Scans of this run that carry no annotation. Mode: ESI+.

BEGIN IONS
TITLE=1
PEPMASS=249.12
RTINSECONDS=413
151.9914 35
189.0302 42
202.9997 69
205.0495 89
207.1319 47
219.0641 128
230.1707 135
231.0290 999
232.0057 122
239.8068 34
END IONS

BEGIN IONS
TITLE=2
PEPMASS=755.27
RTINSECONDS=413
426.9935 65
693.0629 81
709.1525 83
711.0744 105
719.2541 116
720.1927 74
723.2237 80
736.4347 97
737.1718 999
738.1456 193
END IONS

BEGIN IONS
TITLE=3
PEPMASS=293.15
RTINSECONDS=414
233.0595 52
234.1662 42
247.0356 95
248.0789 45
249.1293 61
263.1429 55
265.0995 42
274.1781 105
275.0943 999
276.1257 84
END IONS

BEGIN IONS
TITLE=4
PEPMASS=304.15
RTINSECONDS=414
127.9346 539
230.1140 364
244.1652 123
258.0841 261
260.2038 215
268.1368 116
276.1451 123
285.0853 170
286.0995 999
287.0726 206
END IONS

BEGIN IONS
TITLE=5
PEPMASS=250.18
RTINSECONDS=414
142.0828 46
148.1284 41
164.0179 47
190.2257 51
204.0916 115
206.0899 68
208.0837 471
222.1796 52
232.0399 999
233.0984 335
END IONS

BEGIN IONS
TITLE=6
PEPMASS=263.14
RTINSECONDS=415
116.0443 53
203.0476 49
217.1203 93
219.1063 81
233.1374 132
234.1208 68
235.1472 64
244.1643 119
245.0650 999
245.9869 106
END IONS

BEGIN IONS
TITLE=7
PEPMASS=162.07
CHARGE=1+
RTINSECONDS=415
118.9296 328
119.8837 999
137.9927 48
144.0127 25
END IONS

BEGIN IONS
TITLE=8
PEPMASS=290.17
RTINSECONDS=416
228.1004 76
230.0088 68
244.1088 242
245.1486 65
246.1209 115
254.1690 73
260.1154 58
262.1788 79
272.0734 999
273.1351 247
END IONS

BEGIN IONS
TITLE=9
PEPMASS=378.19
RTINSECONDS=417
318.1890 100
332.1167 182
333.1400 105
334.1624 189
342.0641 101
343.0533 95
347.1821 78
359.2051 268
360.1463 999
361.1460 566
END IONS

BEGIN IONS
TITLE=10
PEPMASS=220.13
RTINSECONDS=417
145.9675 71
159.9330 75
161.0332 236
174.0769 157
176.0202 133
178.1228 114
188.0160 77
192.0764 118
202.0336 999
203.0750 98
END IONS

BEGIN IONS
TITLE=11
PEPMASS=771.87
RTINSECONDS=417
669.5732 104
705.7825 107
709.7878 90
722.3964 167
727.2888 185
728.0922 114
735.0822 161
741.4255 91
753.1742 999
754.0062 648
END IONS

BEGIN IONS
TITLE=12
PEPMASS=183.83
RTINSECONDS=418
124.0389 158
125.9548 140
137.9720 181
141.0249 226
141.9858 361
151.8084 134
155.1597 182
164.9947 634
165.9971 999
167.0657 200
END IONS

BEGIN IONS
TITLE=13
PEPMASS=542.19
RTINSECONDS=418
480.2480 81
496.1340 84
497.4122 72
498.3440 159
506.1739 192
507.1076 149
523.3266 209
524.1604 999
525.1584 288
533.1727 86
END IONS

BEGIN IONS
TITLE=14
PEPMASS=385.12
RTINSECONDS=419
323.1861 92
324.1415 60
325.1026 59
339.1064 129
340.0398 57
341.2242 145
349.1261 132
366.1053 61
367.0396 999
368.0538 151
END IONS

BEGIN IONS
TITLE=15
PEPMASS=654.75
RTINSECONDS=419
592.1018 104
610.1473 161
611.2259 146
617.9153 92
618.4618 76
619.1329 197
636.1305 999
637.1418 945
638.0720 154
645.3183 87
END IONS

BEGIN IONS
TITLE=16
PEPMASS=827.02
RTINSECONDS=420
474.0436 146
508.4760 158
765.0685 343
782.0969 332
783.4950 184
790.1506 242
795.5321 168
808.0648 999
808.6743 395
809.2090 494
END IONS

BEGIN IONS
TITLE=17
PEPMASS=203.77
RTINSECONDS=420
135.0500 183
160.1522 170
168.1085 157
169.0315 266
175.0594 249
176.0060 281
184.9815 526
186.1152 999
187.0073 240
189.0493 163
END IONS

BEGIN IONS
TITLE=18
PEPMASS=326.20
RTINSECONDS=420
166.0468 60
168.0764 55
266.2328 88
280.1456 161
282.1323 134
290.0559 125
291.0814 66
308.0951 999
309.0070 154
317.0944 64
END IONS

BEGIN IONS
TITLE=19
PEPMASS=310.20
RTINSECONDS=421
164.0587 63
233.0036 106
248.3059 75
250.1457 103
264.0885 167
266.1693 128
274.0938 104
282.1990 81
292.1112 999
293.0891 115
END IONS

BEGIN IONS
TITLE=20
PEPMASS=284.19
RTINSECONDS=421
170.1179 39
224.1033 84
238.0683 88
239.0744 41
240.1024 139
247.9510 120
256.1552 54
265.1086 42
266.1395 999
267.0292 114
END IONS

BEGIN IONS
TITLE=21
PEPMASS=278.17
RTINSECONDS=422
189.9969 71
214.1591 65
218.0764 105
232.0776 202
234.1307 156
248.0271 92
250.1535 66
260.0410 999
261.0562 150
269.0010 76
END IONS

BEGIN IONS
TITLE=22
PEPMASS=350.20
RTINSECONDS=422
286.2279 79
288.1925 162
290.2478 68
304.1109 183
306.1271 198
314.1565 111
315.0869 86
331.2312 94
332.1032 999
333.1229 329
END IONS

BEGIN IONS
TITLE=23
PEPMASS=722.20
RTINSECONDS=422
660.2244 99
677.5203 114
678.2454 177
686.1725 105
687.3022 79
690.1309 82
692.1357 112
703.3788 523
704.1454 999
705.2365 147
END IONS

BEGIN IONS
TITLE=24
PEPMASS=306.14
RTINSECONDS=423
160.0868 172
177.0031 733
260.1494 240
261.0941 112
262.1215 190
270.0339 89
278.1221 121
287.1436 374
288.0620 999
289.0764 384
END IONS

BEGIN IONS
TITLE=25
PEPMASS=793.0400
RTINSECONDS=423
711.1110 121
730.3294 221
731.1949 126
748.2377 282
749.3153 268
756.2567 157
757.3583 177
761.3666 192
774.2477 660
775.0935 999
END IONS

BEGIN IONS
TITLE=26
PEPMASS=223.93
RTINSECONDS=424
116.9790 54
163.1642 47
164.0961 70
177.0410 69
177.9974 88
179.0758 52
196.1597 80
205.0343 388
206.1028 999
207.1060 49
END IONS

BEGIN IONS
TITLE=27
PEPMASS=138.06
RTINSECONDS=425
68.9419 26
71.9454 83
82.0168 120
95.8619 505
96.9370 378
108.9587 23
109.9200 436
111.0270 480
119.9765 999
121.0587 170
END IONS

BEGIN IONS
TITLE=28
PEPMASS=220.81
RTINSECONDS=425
164.1300 146
174.0656 75
175.0124 80
176.0935 139
177.0348 89
178.0335 70
192.0606 80
202.0396 415
203.0246 999
204.0384 92
END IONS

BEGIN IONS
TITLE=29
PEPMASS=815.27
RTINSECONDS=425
723.6018 105
753.1768 210
771.3061 267
778.6943 157
783.5168 122
793.3557 113
796.9636 999
798.0658 115
805.7122 220
806.6155 118
END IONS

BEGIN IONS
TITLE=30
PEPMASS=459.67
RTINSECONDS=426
397.1040 87
413.0361 116
414.0643 131
415.1369 211
416.1640 183
422.9657 163
424.0570 154
441.0930 999
442.1012 932
443.0100 118
END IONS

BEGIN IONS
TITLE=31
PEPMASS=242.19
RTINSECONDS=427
135.0359 34
182.0305 73
196.0625 46
198.1080 27
200.0775 174
206.0377 32
207.0321 115
224.1337 999
225.1310 35
END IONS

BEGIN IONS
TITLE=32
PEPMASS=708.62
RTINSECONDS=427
646.2435 132
647.1611 66
654.9567 116
662.1677 63
664.1314 252
672.1050 194
673.0323 108
690.1668 999
691.0912 587
699.7869 113
END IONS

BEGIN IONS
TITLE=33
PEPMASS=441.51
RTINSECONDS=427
395.1025 124
396.1585 95
397.1080 152
398.1657 70
405.1078 185
405.9996 110
423.1544 999
424.1636 570
425.2109 65
432.1107 84
END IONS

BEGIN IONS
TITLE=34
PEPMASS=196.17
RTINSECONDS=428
124.0268 536
149.9565 77
151.0407 35
153.1392 37
153.9504 73
160.9409 60
164.0537 55
167.9780 78
178.0800 999
179.0990 135
END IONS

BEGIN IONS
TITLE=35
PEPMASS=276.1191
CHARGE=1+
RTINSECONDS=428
176.0383 118
214.0943 64
216.1600 108
218.1627 67
230.1232 217
232.1107 148
234.2302 71
248.1602 87
258.0469 999
259.1437 143
END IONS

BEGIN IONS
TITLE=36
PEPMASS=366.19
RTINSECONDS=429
280.0866 96
304.1950 64
320.1061 128
322.1241 173
330.0839 111
330.9736 60
338.1740 85
347.2316 149
348.1829 999
349.1302 287
END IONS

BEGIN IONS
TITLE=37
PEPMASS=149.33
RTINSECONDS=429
90.8801 79
93.0278 115
107.0704 136
108.0203 208
109.0267 105
116.9615 153
120.9904 999
121.9624 215
131.0534 858
131.9667 132
END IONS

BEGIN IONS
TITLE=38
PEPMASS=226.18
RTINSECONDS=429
83.9224 351
152.1045 50
154.1495 57
166.1864 170
180.0626 120
182.9516 52
193.8842 84
198.0172 64
208.0766 999
209.0160 108
END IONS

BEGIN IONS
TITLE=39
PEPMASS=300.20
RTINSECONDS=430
238.0941 38
240.0857 52
254.1413 119
255.1519 38
256.1133 52
264.0779 52
272.2512 37
281.2833 37
282.0469 440
283.1001 999
END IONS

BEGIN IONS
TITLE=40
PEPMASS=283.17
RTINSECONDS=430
88.9216 340
132.9444 653
177.0471 570
194.9600 195
237.0449 188
239.0770 204
247.0101 95
264.1799 160
265.0948 999
266.0880 139
END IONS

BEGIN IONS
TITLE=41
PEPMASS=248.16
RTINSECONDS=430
187.9918 103
189.1127 49
190.0001 67
202.0771 157
204.1011 114
206.0587 54
220.1083 95
230.0615 999
230.9543 181
238.8759 68
END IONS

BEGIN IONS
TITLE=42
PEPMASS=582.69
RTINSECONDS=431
528.8589 70
537.1655 88
538.1862 166
539.1302 144
546.0476 237
546.8872 248
553.2028 67
564.1412 999
565.0956 968
566.0650 153
END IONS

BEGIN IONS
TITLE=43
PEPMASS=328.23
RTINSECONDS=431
199.0259 51
230.0880 122
266.1385 27
268.1248 29
282.1420 32
283.1205 999
284.0911 31
292.0739 51
310.1013 342
311.1089 66
END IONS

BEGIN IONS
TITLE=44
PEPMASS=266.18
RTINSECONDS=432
178.0858 653
204.1476 55
206.0706 53
220.1212 233
222.0607 91
230.1453 76
238.0161 46
248.1152 999
248.9725 122
257.1231 51
END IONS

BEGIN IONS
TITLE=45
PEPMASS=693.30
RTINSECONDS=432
627.0941 59
631.2584 77
648.2856 60
649.0834 208
650.2725 65
656.9113 101
657.9533 51
675.1312 999
675.9758 159
683.8690 72
END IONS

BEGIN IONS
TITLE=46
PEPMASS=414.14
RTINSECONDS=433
352.1731 64
354.3799 62
368.0375 110
369.2033 62
370.1638 114
378.0480 142
378.9431 94
395.2223 180
396.1282 999
397.1013 214
END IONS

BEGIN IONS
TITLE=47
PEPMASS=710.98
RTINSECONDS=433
657.1511 75
665.7923 106
666.3221 156
667.0936 269
674.1998 159
675.2154 230
680.0834 87
692.0614 796
693.0840 999
701.3159 110
END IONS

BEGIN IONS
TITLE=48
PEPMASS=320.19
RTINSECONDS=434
176.0853 278
258.1299 112
260.2063 118
274.2848 141
276.2117 193
284.1211 138
288.0315 60
292.0742 53
302.1052 999
303.0650 178
END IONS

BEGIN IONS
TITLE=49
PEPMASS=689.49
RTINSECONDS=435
573.1711 92
609.1363 122
627.2222 151
645.3027 235
646.5108 92
653.0992 205
654.1105 103
671.1066 999
672.0280 341
680.1391 90
END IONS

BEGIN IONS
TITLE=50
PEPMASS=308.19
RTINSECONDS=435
246.0910 123
248.0852 86
262.0480 170
263.1233 68
264.1482 138
272.1944 64
280.2352 90
289.1278 136
290.1339 999
291.1598 225
END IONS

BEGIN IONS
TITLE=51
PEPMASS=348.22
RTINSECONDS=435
276.1514 85
286.1447 66
288.0412 100
302.1747 98
303.1544 75
304.1659 161
312.1372 113
313.1267 101
330.1322 999
331.0921 451
END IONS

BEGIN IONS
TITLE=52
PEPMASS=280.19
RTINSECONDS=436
215.1221 161
220.1099 55
234.1076 88
236.0769 66
244.2006 37
248.0598 51
252.0569 62
262.0391 999
263.0643 98
270.7592 46
END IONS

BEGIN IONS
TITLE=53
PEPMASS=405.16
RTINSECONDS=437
256.1048 65
286.0764 999
304.1232 78
359.0591 52
360.1986 186
361.1573 78
369.1783 51
386.1972 98
387.1872 459
388.1331 159
END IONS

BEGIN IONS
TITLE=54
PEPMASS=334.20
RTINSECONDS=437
272.1655 63
274.0909 60
288.1522 123
289.0720 53
290.1375 186
298.0905 75
304.1579 79
306.1420 45
316.1333 999
317.0154 260
END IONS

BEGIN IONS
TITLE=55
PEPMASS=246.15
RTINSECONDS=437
200.0551 59
202.0355 109
228.1074 999
228.9912 58
231.1149 23
END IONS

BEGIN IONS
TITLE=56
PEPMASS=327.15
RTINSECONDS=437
265.1320 94
267.1654 45
280.9742 76
283.1044 126
291.0117 102
299.1247 40
308.2220 72
309.1113 999
310.0788 178
318.0927 45
END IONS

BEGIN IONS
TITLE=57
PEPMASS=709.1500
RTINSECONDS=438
647.1542 109
664.3036 144
665.4327 254
673.2784 185
674.1518 111
690.3059 418
691.0926 999
691.9976 135
699.5961 189
700.1886 159
END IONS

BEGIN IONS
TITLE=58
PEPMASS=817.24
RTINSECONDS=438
680.6649 135
771.1810 168
773.1650 226
781.1006 323
786.0070 225
789.9871 142
798.4484 198
799.0043 999
799.5786 452
802.5542 223
END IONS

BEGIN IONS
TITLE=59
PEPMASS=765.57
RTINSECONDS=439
591.0112 72
634.8622 164
685.3797 103
703.0659 106
721.0797 360
729.0045 198
730.2714 72
734.4130 87
747.1455 999
748.1190 415
END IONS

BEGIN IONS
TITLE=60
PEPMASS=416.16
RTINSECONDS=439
354.3272 92
370.1509 148
371.0763 86
372.1710 141
380.0988 142
381.0022 138
397.2966 130
398.1501 999
399.1078 384
406.7289 73
END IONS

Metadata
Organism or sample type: Spheciospongia vesparium
Acquired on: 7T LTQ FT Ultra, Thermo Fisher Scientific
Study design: Dissolved organic matter in reef seawater was profiled to test how sponge metabolism changes its composition. Seawater entering (inhalant) and exiting (exhalent) two Caribbean sponge species was compared with off reef seawater.
Sample: treatment: inhalant reef water; material: seawater dissolved organic matter extract; setting: near-shore hard bottom reef; method: reverse phase LC, positive ESI, FT-ICR
Project: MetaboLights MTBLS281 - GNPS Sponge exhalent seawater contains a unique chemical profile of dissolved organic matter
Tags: Coral reef sea water
Repository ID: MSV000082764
